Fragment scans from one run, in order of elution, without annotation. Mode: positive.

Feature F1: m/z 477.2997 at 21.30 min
m/z       int
299.150   2891
313.998   3005
347.136   2600
378.935   2947
395.979   2773
396.866   2717
419.257   4104
435.863   2600
453.406   3237
477.303   10000

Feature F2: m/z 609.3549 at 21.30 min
m/z       int
133.084   8595
202.048   7345
380.849   10000
442.987   9530
453.300   7500
500.816   8905
551.395   6720
552.348   7030
571.490   7030
605.278   7500

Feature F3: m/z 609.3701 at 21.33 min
m/z       int
350.880   7928
388.841   10000
426.852   7928
513.930   8493
526.816   8112
535.307   9625
568.802   9625
588.855   8678
601.336   9625
605.845   8112

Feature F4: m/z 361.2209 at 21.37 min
m/z       int
95.085    2015
231.080   2054
254.871   3101
280.883   2404
290.970   2249
312.371   2170
317.879   2404
336.888   2209
337.213   2054
361.218   10000

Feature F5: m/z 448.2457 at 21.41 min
m/z       int
188.103   4312
259.146   4312
271.915   4221
303.925   4587
368.368   4587
378.861   4221
379.062   5229
400.300   5229
427.723   4954
448.249   10000

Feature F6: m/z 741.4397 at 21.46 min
m/z       int
177.110   10000
256.123   5374
301.124   4928
332.711   5972
339.110   4928
549.758   5374
597.466   7019
618.722   6271
697.740   8510
734.312   5823

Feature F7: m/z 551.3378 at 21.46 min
m/z       int
115.962   9507
133.079   8198
184.078   9019
194.050   8359
436.345   10000
489.511   10000
520.814   8687
529.009   8198
537.984   9673
549.321   9673

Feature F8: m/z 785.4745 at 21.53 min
m/z       int
130.098   3889
184.073   6206
203.052   3796
413.152   3982
578.226   4907
634.706   5000
636.284   4167
653.346   3704
680.338   3889
785.481   10000

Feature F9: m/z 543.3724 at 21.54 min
m/z       int
134.038   3621
259.934   3496
420.337   3374
424.468   3743
442.472   3435
464.890   4233
498.493   10000
499.000   5029
507.489   5459
507.991   9448

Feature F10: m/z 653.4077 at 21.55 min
m/z       int
320.881   534
373.842   626
482.300   575
495.822   555
520.242   595
531.486   585
599.402   575
610.740   513
629.681   698
653.406   10000

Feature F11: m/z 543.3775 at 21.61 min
m/z       int
333.019   2979
407.236   2820
449.948   3298
453.970   2820
489.898   4255
498.497   8936
498.655   2820
499.488   2979
500.491   2874
507.496   10000

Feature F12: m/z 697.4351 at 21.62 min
m/z       int
162.022   1060
238.133   735
283.154   820
327.199   872
442.731   786
444.893   803
501.270   872
652.228   735
659.995   752
697.435   10000

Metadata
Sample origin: Mus musculus
Acquired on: maXis
Material: serum
Project: Autism MIA mouse model 20140808
Repository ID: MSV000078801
